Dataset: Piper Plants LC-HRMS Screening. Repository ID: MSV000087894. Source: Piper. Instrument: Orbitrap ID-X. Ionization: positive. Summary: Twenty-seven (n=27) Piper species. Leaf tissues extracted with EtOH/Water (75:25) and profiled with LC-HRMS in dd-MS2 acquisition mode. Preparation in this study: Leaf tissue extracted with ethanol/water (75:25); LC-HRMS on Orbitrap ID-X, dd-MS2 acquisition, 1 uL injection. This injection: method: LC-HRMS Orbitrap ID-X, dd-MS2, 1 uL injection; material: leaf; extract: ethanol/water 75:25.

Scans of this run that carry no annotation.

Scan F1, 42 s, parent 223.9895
m_z = { 98.9777, 116.9883, 126.9730, 134.9989, 144.9833, 153.0094, 162.9939, 172.9785, 190.9888, 218.9839 };
relInt = { 21.2, 67.0, 8.3, 100.0, 35.8, 11.5, 90.9, 31.9, 96.1, 21.0 };

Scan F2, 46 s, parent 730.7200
m_z = { 122.9262, 124.9243, 190.9149, 206.8894, 208.8860, 212.8467, 258.9024, 274.8781, 290.8504, 292.8477 };
relInt = { 100.0, 6.4, 18.4, 23.0, 5.9, 9.4, 4.4, 15.9, 4.5, 4.5 };

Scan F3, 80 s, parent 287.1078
m_z = { 88.0389, 119.0490, 125.0054, 135.0439, 151.0216, 153.0369, 165.0787, 166.0323, 181.0324, 207.0476 };
relInt = { 5.9, 8.1, 5.7, 8.4, 8.8, 16.2, 65.7, 100.0, 12.2, 12.9 };

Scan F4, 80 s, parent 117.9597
m_z = { 58.0650, 59.0728, 76.9329 };
relInt = { 100.0, 61.6, 6.2 };

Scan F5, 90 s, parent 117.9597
m_z = { 58.0654, 59.0732, 76.9333 };
relInt = { 100.0, 65.7, 6.2 };

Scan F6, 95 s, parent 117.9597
m_z = { 58.0650, 59.0728, 76.9328 };
relInt = { 100.0, 63.0, 7.0 };

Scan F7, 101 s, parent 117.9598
m_z = { 58.0650, 59.0728, 76.9328 };
relInt = { 100.0, 62.4, 7.4 };

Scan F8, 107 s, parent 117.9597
m_z = { 58.0650, 59.0728, 76.9328 };
relInt = { 100.0, 61.1, 6.2 };

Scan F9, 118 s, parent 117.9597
m_z = { 58.0654, 59.0732, 76.9333 };
relInt = { 100.0, 61.1, 6.9 };

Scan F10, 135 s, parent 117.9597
m_z = { 58.0654, 59.0732, 76.9333 };
relInt = { 100.0, 62.5, 6.3 };

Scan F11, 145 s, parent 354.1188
m_z = { 61.0610, 106.0654, 107.0498, 108.9327, 134.0607, 135.0451, 152.0716 };
relInt = { 4.5, 5.8, 17.2, 4.6, 9.6, 43.9, 100.0 };

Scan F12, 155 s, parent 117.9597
m_z = { 58.0650, 59.0728, 76.9328 };
relInt = { 100.0, 62.6, 5.4 };

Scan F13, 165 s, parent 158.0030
m_z = { 53.9389, 60.9863, 70.9415, 74.9374, 75.9352, 78.9969, 92.9480, 93.9458, 97.0075, 106.9919 };
relInt = { 9.6, 10.9, 9.0, 19.7, 15.6, 100.0, 6.1, 7.7, 62.5, 21.9 };

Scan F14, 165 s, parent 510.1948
m_z = { 216.1134, 234.1243, 260.1035, 363.1667 };
relInt = { 100.0, 30.9, 13.8, 42.3 };

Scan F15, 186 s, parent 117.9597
m_z = { 58.0650, 59.0728, 76.9329 };
relInt = { 100.0, 62.3, 4.9 };

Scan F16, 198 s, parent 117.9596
m_z = { 58.0651, 59.0729 };
relInt = { 100.0, 62.5 };

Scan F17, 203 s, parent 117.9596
m_z = { 58.0650, 59.0728 };
relInt = { 100.0, 64.2 };

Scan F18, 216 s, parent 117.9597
m_z = { 58.0654, 59.0732, 76.9333 };
relInt = { 100.0, 64.1, 4.1 };

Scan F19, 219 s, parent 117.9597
m_z = { 58.0650, 59.0728 };
relInt = { 100.0, 61.1 };

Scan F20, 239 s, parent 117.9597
m_z = { 58.0650, 59.0728 };
relInt = { 100.0, 63.7 };

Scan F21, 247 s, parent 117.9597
m_z = { 58.0651, 59.0729 };
relInt = { 100.0, 62.7 };

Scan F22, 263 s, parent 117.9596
m_z = { 58.0651, 59.0729 };
relInt = { 100.0, 63.9 };

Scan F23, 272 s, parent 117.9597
m_z = { 58.0650, 59.0728 };
relInt = { 100.0, 63.4 };

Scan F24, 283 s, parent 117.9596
m_z = { 58.0654, 59.0732 };
relInt = { 100.0, 64.6 };

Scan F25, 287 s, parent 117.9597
m_z = { 58.0650, 59.0728 };
relInt = { 100.0, 63.2 };

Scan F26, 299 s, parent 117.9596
m_z = { 58.0650, 59.0728 };
relInt = { 100.0, 63.0 };

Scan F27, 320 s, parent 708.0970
m_z = { 382.0201, 385.0077, 398.0163, 410.0163, 424.0319, 426.0113, 440.0269, 452.0265, 500.0491, 518.0599 };
relInt = { 9.0, 17.1, 16.2, 8.8, 17.9, 100.0, 51.1, 11.0, 12.6, 24.5 };

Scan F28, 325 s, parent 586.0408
m_z = { 369.0049, 372.0287, 385.0001, 398.0084, 399.0153, 402.0028, 426.0029, 440.0182, 452.0189, 518.0479 };
relInt = { 23.3, 46.1, 62.1, 17.4, 14.6, 17.0, 100.0, 40.3, 33.6, 13.1 };

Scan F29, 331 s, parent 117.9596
m_z = { 58.0654, 59.0732 };
relInt = { 100.0, 62.3 };

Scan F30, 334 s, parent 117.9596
m_z = { 58.0650, 59.0728 };
relInt = { 100.0, 64.7 };

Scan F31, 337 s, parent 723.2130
m_z = { 321.0836, 351.0947, 393.1068, 405.1068, 417.1075, 423.1185, 435.1184, 447.1186, 489.1295, 507.1403 };
relInt = { 32.4, 69.6, 100.0, 60.5, 62.3, 30.3, 81.4, 32.8, 36.8, 41.0 };

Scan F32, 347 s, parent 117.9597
m_z = { 58.0650, 59.0728 };
relInt = { 100.0, 64.4 };

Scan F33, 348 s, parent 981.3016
m_z = { 177.0549, 297.0766, 327.0867, 351.0870, 363.0869, 375.0879, 381.0978, 393.0981, 411.1097, 429.1219 };
relInt = { 36.7, 100.0, 66.8, 65.3, 10.7, 20.2, 12.7, 44.7, 20.0, 10.9 };

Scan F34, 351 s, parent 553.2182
m_z = { 98.0598, 152.0469, 207.0656, 274.1087, 302.1027, 330.0975, 363.0499, 367.0819, 383.0773, 405.1214 };
relInt = { 100.0, 13.4, 7.1, 10.2, 33.9, 39.2, 8.6, 18.8, 14.1, 19.1 };

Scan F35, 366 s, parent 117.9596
m_z = { 58.0650, 59.0728 };
relInt = { 100.0, 64.0 };

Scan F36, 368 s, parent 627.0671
m_z = { 364.0044, 369.0063, 382.0146, 385.0020, 398.0100, 410.0103, 416.0199, 424.0251, 426.0044, 440.0205 };
relInt = { 19.2, 24.8, 36.1, 24.3, 73.6, 29.7, 19.0, 34.2, 55.9, 100.0 };

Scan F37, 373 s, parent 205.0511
m_z = { 91.0541, 119.0492, 147.0441, 161.0236, 162.0312, 190.0263 };
relInt = { 31.0, 31.0, 15.2, 7.0, 100.0, 25.4 };

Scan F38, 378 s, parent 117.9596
m_z = { 58.0650, 59.0728 };
relInt = { 100.0, 63.0 };

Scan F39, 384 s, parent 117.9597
m_z = { 58.0654, 59.0732 };
relInt = { 100.0, 61.6 };

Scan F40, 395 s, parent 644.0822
m_z = { 369.0071, 381.0073, 399.0179, 417.0290, 426.0047, 440.0209, 441.0280, 453.0280, 465.0285, 483.0384 };
relInt = { 37.5, 30.2, 60.5, 37.4, 48.3, 32.0, 100.0, 27.4, 21.5, 46.0 };

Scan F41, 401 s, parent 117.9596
m_z = { 58.0651, 59.0729 };
relInt = { 100.0, 64.9 };

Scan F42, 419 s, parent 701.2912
m_z = { 152.0721, 193.0525, 205.0531, 210.8515, 264.1274, 276.1279 };
relInt = { 4.4, 27.7, 34.8, 4.8, 100.0, 58.4 };

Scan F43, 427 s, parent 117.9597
m_z = { 58.0654, 59.0732 };
relInt = { 100.0, 65.2 };

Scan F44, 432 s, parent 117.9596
m_z = { 58.0650, 59.0728 };
relInt = { 100.0, 62.8 };

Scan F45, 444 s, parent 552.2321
m_z = { 98.0599, 99.0633, 350.0744, 351.0779, 352.0806, 367.0685, 381.0875, 382.0906, 452.1621, 453.1646 };
relInt = { 100.0, 38.7, 20.7, 27.7, 25.4, 15.2, 30.6, 40.8, 23.9, 60.0 };

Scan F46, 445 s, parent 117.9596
m_z = { 58.0650, 59.0728 };
relInt = { 100.0, 63.6 };

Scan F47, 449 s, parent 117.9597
m_z = { 58.0650, 59.0728, 76.9328 };
relInt = { 100.0, 63.9, 4.3 };

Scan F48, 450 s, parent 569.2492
m_z = { 98.0599, 173.0600, 288.1241, 293.0820, 323.0923, 355.1185, 399.1076, 498.1771 };
relInt = { 100.0, 4.3, 13.3, 5.4, 10.3, 9.8, 4.5, 25.4 };

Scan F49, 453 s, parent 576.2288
m_z = { 298.1055, 299.1087, 300.1110, 301.1135 };
relInt = { 60.7, 100.0, 96.3, 57.0 };

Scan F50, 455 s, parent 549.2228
m_z = { 86.0958, 98.0593, 112.0750, 234.1116, 323.0532, 349.0687, 351.0479, 364.0554, 379.0428, 450.1526 };
relInt = { 19.1, 15.6, 16.3, 11.1, 17.7, 15.7, 41.6, 7.2, 100.0, 9.3 };

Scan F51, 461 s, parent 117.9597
m_z = { 58.0650, 59.0728, 76.9328 };
relInt = { 100.0, 60.1, 7.2 };

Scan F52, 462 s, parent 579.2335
m_z = { 98.0605, 206.0590, 333.0538, 351.0889, 379.0851, 394.0721, 409.0960, 420.1473, 450.1584, 480.1692 };
relInt = { 100.0, 8.5, 8.0, 6.3, 25.9, 24.5, 29.6, 11.3, 23.3, 42.0 };

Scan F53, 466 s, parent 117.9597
m_z = { 58.0650, 59.0728 };
relInt = { 100.0, 63.0 };

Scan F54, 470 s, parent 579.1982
m_z = { 244.0972, 245.1008, 303.0405, 318.0285, 333.0507, 336.0379, 351.0613, 365.0406 };
relInt = { 100.0, 4.1, 6.8, 4.7, 16.8, 19.3, 5.8, 12.0 };

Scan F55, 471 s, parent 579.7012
m_z = { 244.0973, 245.1007, 303.0408, 318.0283, 333.0511, 334.0539, 335.0472, 336.0383 };
relInt = { 100.0, 22.1, 6.8, 16.7, 27.3, 7.6, 4.0, 7.7 };

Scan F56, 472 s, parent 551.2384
m_z = { 98.0600, 190.0262, 191.0296, 192.0315, 205.0498, 206.0531, 207.0551, 276.1237, 277.1269, 278.1293 };
relInt = { 10.4, 11.9, 8.6, 4.9, 84.3, 69.5, 39.4, 74.8, 100.0, 76.5 };

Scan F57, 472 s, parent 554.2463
m_z = { 98.0600, 191.0296, 205.0498, 206.0531, 207.0551, 208.0579, 276.1236, 277.1269, 278.1293, 279.1318 };
relInt = { 11.3, 9.7, 68.4, 77.0, 63.9, 24.4, 59.8, 100.0, 89.5, 51.7 };

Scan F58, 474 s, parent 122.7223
m_z = { 56.9647, 70.0125, 77.0083 };
relInt = { 100.0, 4.9, 4.9 };

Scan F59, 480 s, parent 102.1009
m_z = { 56.9646 };
relInt = { 100.0 };

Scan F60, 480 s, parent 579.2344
m_z = { 98.0600, 351.0874, 378.0748, 379.0828, 394.0701, 409.0936, 480.1672 };
relInt = { 46.8, 13.9, 20.1, 100.0, 79.3, 91.3, 25.4 };
